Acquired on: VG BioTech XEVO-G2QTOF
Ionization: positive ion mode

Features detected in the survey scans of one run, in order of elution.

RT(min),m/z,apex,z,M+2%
6.45,566.217,2.6e2,-,-
6.45,528.303,1.8e2,-,-
6.45,135.115,1.4e2,-,-
6.45,102.033,1.2e2,-,-
6.45,634.306,1.2e2,-,-
6.45,515.236,2.1e2,-,-
6.46,309.118,2.2e2,-,-
6.46,223.986,1.5e2,-,-
6.48,187.060,3.5e2,-,-
6.48,596.225,2.2e2,-,-
6.48,127.036,1.8e2,-,-
6.48,692.228,1.6e2,-,-
6.48,537.220,1.4e2,-,-
6.49,589.214,3.9e2,-,-
6.49,610.362,3.8e2,-,-
6.49,597.739,2.9e2,-,-
6.49,295.223,2.3e2,-,-
6.49,407.281,1.7e2,-,-
6.49,598.216,1.5e2,-,-
6.50,443.317,3.6e2,-,-
6.50,425.304,3.3e2,-,-
6.50,413.307,3.2e2,-,-
6.50,589.197,2.1e2,-,-
6.50,598.742,1.8e2,-,-
6.50,430.299,1.6e2,-,-
6.50,710.360,1.4e2,-,-
6.50,141.960,1.2e2,-,-
6.50,413.298,3.9e2,-,-
6.51,205.068,3.6e2,-,-
6.51,598.723,1.7e2,2,-
6.51,171.995,1.3e2,-,-
6.51,271.205,1.3e2,-,-
6.52,158.005,2.9e2,-,-
6.52,127.039,2.1e2,-,-
6.52,588.743,2.0e2,-,-
6.52,145.051,2.0e2,-,-
6.52,596.740,1.3e2,-,-
6.52,1137.545,4.0e2,-,-
6.52,128.951,2.6e2,-,-
6.52,113.017,1.4e2,-,-
6.52,190.957,1.3e2,-,-
6.52,141.980,1.2e2,-,-
6.53,431.318,3.4e2,-,-
6.53,597.232,3.2e2,-,-
6.53,130.966,2.6e2,-,-
6.53,186.980,2.1e2,-,-
6.53,171.150,1.7e2,-,-
6.53,141.984,1.4e2,-,-
6.53,163.039,1.3e2,-,-
6.53,578.233,1.2e2,-,-
6.53,1097.529,2.2e2,-,-
6.53,171.137,1.7e2,-,-
6.53,156.991,1.6e2,-,-
6.53,190.952,1.5e2,-,-
6.54,139.988,2.7e2,-,-
6.54,448.317,1.8e2,-,-
6.54,517.237,1.5e2,-,-
6.54,97.027,1.4e2,-,-
6.54,611.369,2.4e2,-,-
6.54,1139.533,2.4e2,-,-
6.54,130.009,2.4e2,-,-
6.54,577.234,2.4e2,-,-
6.54,612.387,1.7e2,-,-
6.54,154.989,1.5e2,-,-
6.55,491.223,2.7e2,-,-
6.55,470.289,2.5e2,-,-
6.55,529.182,1.8e2,-,-
6.55,197.153,1.7e2,-,-
6.55,279.107,1.4e2,-,-
6.55,1098.517,1.4e2,-,-
6.55,567.253,1.3e2,-,-
6.55,416.315,2.7e2,-,-
6.55,295.229,1.5e2,-,-
6.55,153.133,1.5e2,-,-
6.55,148.059,1.3e2,-,-
6.55,195.992,1.2e2,-,-
6.55,325.118,1.6e2,-,-
6.55,570.268,1.2e2,-,-
6.56,397.308,3.3e2,1,-
6.56,577.373,2.4e2,-,-
6.56,603.219,1.8e2,-,-
6.56,491.229,1.8e2,-,-
6.56,1036.550,1.7e2,-,-
6.56,611.379,1.7e2,-,-
6.56,182.986,1.3e2,-,-
6.56,112.519,1.2e2,-,-
6.57,554.252,2.6e2,-,-
6.57,141.981,1.7e2,-,-
6.57,128.954,1.7e2,-,-
6.57,171.147,1.7e2,-,-
6.57,139.112,1.6e2,-,-
6.57,223.991,1.5e2,-,-
6.57,419.263,3.6e2,-,-
6.57,1035.533,3.0e2,-,-
6.57,537.250,1.6e2,-,-
6.57,169.086,1.4e2,-,-
6.57,225.073,1.3e2,-,-
6.57,416.322,2.7e2,-,-
6.57,153.124,2.2e2,-,-
6.57,184.980,2.0e2,-,-
6.57,223.167,1.8e2,-,-
6.57,420.258,1.8e2,-,-
6.58,90.503,2.6e2,-,-
6.58,139.987,2.6e2,-,-
6.58,139.110,2.0e2,-,-
6.58,186.984,1.7e2,-,-
6.58,110.019,3.2e2,-,-
6.58,199.989,1.3e2,-,-
6.59,130.006,3.0e2,-,-
6.59,273.220,2.8e2,-,-
6.59,188.954,2.0e2,-,-
6.59,416.331,1.8e2,-,-
6.59,517.211,1.4e2,-,-
6.59,135.116,1.3e2,-,-
6.59,128.950,2.8e2,-,-
6.59,223.986,1.8e2,-,-
6.59,171.991,1.4e2,-,-
6.59,241.179,1.3e2,-,-
6.60,143.040,1.4e2,-,-
6.60,114.016,1.2e2,-,-
6.60,141.984,2.2e2,-,-
6.60,325.082,2.1e2,-,-
6.60,171.151,1.2e2,-,-
6.61,163.040,2.7e2,-,-
6.61,190.956,1.8e2,-,-
6.61,551.164,1.4e2,-,-
6.62,130.048,1.8e2,-,-
6.62,195.992,1.5e2,-,-
6.65,513.205,3.0e2,-,-
6.65,316.106,1.9e2,-,-
6.65,530.245,1.8e2,-,-
6.65,303.576,1.5e2,-,-
6.65,509.162,1.3e2,-,-
6.65,566.150,1.2e2,-,-
6.66,512.194,4.2e2,-,-
6.66,449.193,3.9e2,-,-
6.66,186.957,2.3e2,-,-
6.66,147.932,1.6e2,-,-
6.66,334.086,1.6e2,-,-
6.66,611.379,1.6e2,-,-
6.66,324.096,1.5e2,-,-
6.66,529.244,1.4e2,-,-
6.67,154.989,1.5e2,-,-
6.67,227.171,1.4e2,-,-
6.67,326.080,1.4e2,-,-
6.67,304.570,1.4e2,-,-
6.67,565.142,1.2e2,-,-
6.68,184.992,1.5e2,-,-
6.68,171.136,1.2e2,-,-
6.68,110.021,2.8e2,-,-
6.68,600.297,2.5e2,-,-
6.68,223.168,1.8e2,-,-
6.68,188.962,1.6e2,-,-
6.69,609.363,2.5e2,-,-
6.69,837.428,2.4e2,-,-
6.69,600.307,2.1e2,-,-
6.69,171.149,1.5e2,-,-
6.69,131.534,1.5e2,-,-
6.69,836.398,1.4e2,-,-
6.70,169.975,2.9e2,-,-
6.70,197.157,1.9e2,-,-
6.70,192.139,1.3e2,-,-
6.71,1156.585,2.5e2,-,-
6.71,130.010,2.5e2,-,-
6.71,130.969,2.0e2,-,-
6.71,113.017,1.6e2,-,-
6.71,1177.473,1.4e2,-,-
6.71,186.988,1.3e2,-,-
6.72,691.234,4.0e2,-,-
6.72,127.037,3.4e2,-,-
6.72,447.310,1.6e2,-,-
6.72,293.204,1.6e2,-,-
6.73,581.263,3.8e2,-,-
6.73,691.222,3.8e2,-,-
6.73,977.497,3.7e2,1,-
6.73,612.393,3.1e2,-,-
6.73,589.250,2.8e2,-,-
6.73,295.229,1.5e2,-,-
6.73,109.026,1.3e2,-,-
6.74,1156.560,2.5e2,-,-
6.74,1157.592,2.2e2,-,-
6.74,773.431,2.1e2,1,-
6.74,495.189,1.7e2,-,-
6.74,977.514,1.6e2,-,-
6.74,171.991,1.5e2,-,-
6.74,1168.001,1.3e2,-,-
6.75,127.039,3.8e2,-,-
6.75,599.734,3.6e2,-,-
6.76,495.205,2.0e2,-,-
6.79,147.932,1.9e2,-,-
6.79,139.984,1.6e2,-,-
6.79,102.034,1.3e2,-,-
6.79,156.991,1.2e2,-,-
6.79,527.184,2.9e2,-,-
6.80,158.000,3.4e2,-,-
6.80,186.979,2.4e2,-,-
6.80,223.987,1.5e2,-,-
6.80,253.217,1.4e2,-,-
6.81,163.040,1.8e2,-,-
6.81,90.506,2.5e2,-,-
6.81,163.037,2.3e2,-,-
6.81,89.506,1.3e2,-,-
6.81,239.164,1.2e2,-,-
6.81,223.167,1.2e2,-,-
6.82,171.991,1.5e2,-,-
6.82,158.004,3.0e2,-,-
6.82,211.168,1.7e2,-,-
6.82,449.342,1.2e2,-,-
6.82,169.978,2.9e2,-,-
6.82,149.930,2.2e2,-,-
6.82,186.957,2.2e2,-,-
6.82,140.998,1.3e2,-,-
6.83,178.991,1.6e2,-,-
6.84,153.128,2.3e2,-,-
6.84,607.165,2.3e2,-,-
6.84,295.230,1.8e2,-,-
6.84,111.521,3.3e2,-,-
6.84,520.196,2.0e2,-,-
6.84,199.172,1.5e2,-,-
6.84,614.251,1.4e2,-,-
6.85,421.233,3.6e2,-,-
6.85,567.213,1.6e2,-,-
6.85,148.059,1.4e2,-,-
6.85,403.237,1.2e2,-,-
6.86,393.244,3.1e2,-,-
6.86,501.192,1.8e2,-,-
6.86,403.221,1.6e2,-,-
6.86,293.209,1.5e2,-,-
6.86,587.242,1.5e2,-,-
6.86,223.987,1.9e2,-,-
6.86,154.988,1.6e2,-,-
6.87,128.951,3.1e2,-,-
6.87,158.008,1.5e2,-,-
6.87,439.259,1.2e2,-,-
6.88,193.156,1.6e2,-,-
6.88,510.178,3.0e2,-,-
6.88,607.150,2.0e2,1,-
6.88,586.246,2.0e2,-,-
6.88,587.216,1.5e2,-,-
6.88,171.148,2.2e2,-,-
6.88,171.136,1.6e2,-,-
6.89,413.304,1.6e2,-,-
6.89,211.172,1.4e2,-,-
6.90,197.151,1.3e2,-,-
6.91,90.508,2.5e2,-,-
6.91,158.003,3.5e2,-,-
6.91,130.007,2.4e2,-,-
6.91,89.506,1.6e2,-,-
6.91,154.993,1.5e2,-,-
6.92,181.124,2.1e2,-,-
6.92,449.320,3.5e2,-,-
6.92,111.524,1.7e2,-,-
6.95,228.195,3.7e2,-,-
6.95,181.119,1.9e2,-,-
6.95,149.131,1.6e2,-,-
6.95,223.991,1.3e2,-,-
6.96,188.961,1.9e2,-,-
6.96,301.284,1.7e2,-,-
6.96,115.964,1.5e2,-,-
6.96,535.216,2.8e2,-,-
6.96,211.170,2.3e2,-,-
6.97,449.327,2.8e2,-,-
6.97,112.516,1.4e2,-,-
6.98,158.154,4.2e2,-,-
6.98,110.020,3.2e2,-,-
6.98,186.956,2.0e2,-,-
6.98,186.981,2.0e2,-,-
6.98,140.993,1.8e2,-,-
6.98,154.967,1.3e2,-,-
6.99,199.988,1.2e2,-,-
6.99,156.986,1.2e2,-,-
6.99,112.519,1.6e2,-,-
7.00,147.931,2.3e2,-,-
7.00,130.052,1.4e2,-,-
7.00,91.503,2.0e2,-,-
7.00,163.041,1.5e2,-,-
7.00,169.976,2.6e2,-,-
7.00,211.166,1.8e2,-,-
7.01,190.958,1.6e2,-,-
7.01,186.954,2.4e2,-,-
7.01,113.015,2.0e2,-,-
7.01,442.310,1.7e2,-,-
7.02,441.300,3.8e2,-,-
7.02,128.949,1.9e2,-,-
7.02,186.985,1.7e2,-,-
7.02,253.216,1.3e2,-,-
7.02,459.308,2.0e2,-,-
7.03,130.966,2.3e2,-,-
7.03,156.991,1.8e2,-,-
7.03,223.988,1.8e2,-,-
7.03,253.183,1.2e2,-,-
7.03,293.211,2.3e2,-,-
7.03,153.130,2.0e2,-,-
7.03,449.103,1.3e2,-,-
7.03,165.130,1.3e2,-,-
7.04,186.980,2.4e2,-,-
7.04,223.066,3.0e2,-,-
7.04,171.146,1.2e2,-,-
7.05,324.221,2.2e2,-,-
7.05,522.269,1.2e2,-,-
7.05,167.143,2.1e2,-,-
7.05,405.294,1.9e2,-,-
7.05,355.103,1.2e2,-,-
7.05,503.237,2.2e2,-,-
7.06,153.125,1.8e2,-,-
7.06,184.983,2.7e2,-,-
7.06,141.983,2.0e2,-,-
7.06,101.069,1.3e2,-,-
7.07,158.002,3.4e2,-,-
7.07,130.007,2.0e2,-,-
7.07,424.292,1.2e2,-,-
7.07,539.270,4.2e2,-,-
7.07,182.990,1.6e2,-,-
7.07,185.155,1.5e2,-,-
7.08,471.269,3.8e2,-,-
7.08,521.247,3.3e2,-,-
7.08,211.171,1.5e2,-,-
7.08,195.992,1.3e2,-,-
7.08,433.327,3.2e2,-,-
7.08,539.279,2.0e2,-,-
7.08,90.511,1.8e2,-,-
7.08,516.328,1.3e2,-,-
7.08,131.534,1.3e2,-,-
7.09,185.150,2.3e2,-,-
7.09,182.963,2.2e2,-,-
7.09,169.977,1.9e2,-,-
7.09,214.090,1.9e2,-,-
7.09,171.137,1.8e2,-,-
7.09,139.995,1.6e2,-,-
7.09,453.264,1.4e2,-,-
7.09,159.960,1.3e2,-,-
7.12,183.136,2.0e2,-,-
7.12,1181.551,1.5e2,-,-
7.12,90.506,3.4e2,-,-
7.12,186.954,2.8e2,-,-
7.12,199.171,2.2e2,-,-
7.12,188.959,1.8e2,-,-
7.12,199.987,1.3e2,-,-
7.12,131.531,1.2e2,-,-
7.12,184.981,2.9e2,-,-
7.12,1181.576,1.8e2,-,-
7.12,154.991,1.3e2,-,-
7.12,195.996,1.2e2,-,-
7.13,186.979,2.6e2,-,-
7.13,185.156,2.0e2,-,-
7.13,91.502,1.2e2,-,-
7.13,619.240,1.7e2,-,-
7.13,450.324,1.4e2,-,-
7.13,549.204,1.3e2,-,-
7.14,449.109,1.2e2,-,-
7.14,112.520,1.9e2,-,-
7.14,102.033,1.4e2,-,-
7.14,157.996,1.3e2,-,-
7.15,143.039,1.4e2,-,-
7.15,255.161,1.3e2,-,-
7.15,169.974,1.8e2,-,-
7.16,295.228,1.2e2,-,-
7.16,186.983,1.7e2,-,-
7.16,110.021,2.4e2,-,-
7.16,112.517,2.3e2,-,-
7.16,128.953,2.0e2,-,-
7.17,157.999,2.7e2,-,-
7.17,223.989,2.4e2,-,-
7.17,190.955,1.9e2,-,-
7.18,167.143,2.5e2,-,-
7.18,188.961,1.4e2,-,-
7.19,183.133,1.3e2,-,-
7.19,184.989,3.1e2,-,-
7.20,110.019,3.7e2,-,-
7.20,90.506,2.8e2,-,-
7.20,188.956,1.3e2,-,-
7.20,529.191,1.2e2,-,-
7.20,139.985,3.6e2,-,-
7.20,185.151,2.0e2,-,-
7.20,295.222,1.2e2,-,-
7.21,141.982,1.4e2,-,-
7.21,158.006,2.7e2,-,-
7.21,182.960,1.4e2,-,-
7.21,211.172,1.2e2,-,-
7.22,149.132,1.7e2,-,-
7.22,141.958,1.2e2,-,-
7.22,144.983,1.4e2,-,-
7.22,167.146,2.2e2,-,-
7.22,143.958,1.7e2,-,-
7.22,141.979,1.4e2,-,-
7.23,139.988,3.4e2,-,-
7.23,130.010,1.6e2,-,-
7.23,154.987,1.5e2,-,-
7.23,111.523,2.4e2,-,-
7.24,169.977,2.7e2,-,-
7.24,182.965,1.7e2,-,-
7.24,237.184,1.2e2,-,-
7.24,253.215,2.2e2,-,-
7.24,130.965,2.2e2,-,-
7.24,186.958,2.0e2,-,-
7.24,269.212,1.4e2,-,-
7.24,149.927,1.3e2,-,-
7.25,199.171,2.8e2,-,-
7.25,169.974,2.3e2,-,-
7.25,128.952,2.0e2,-,-
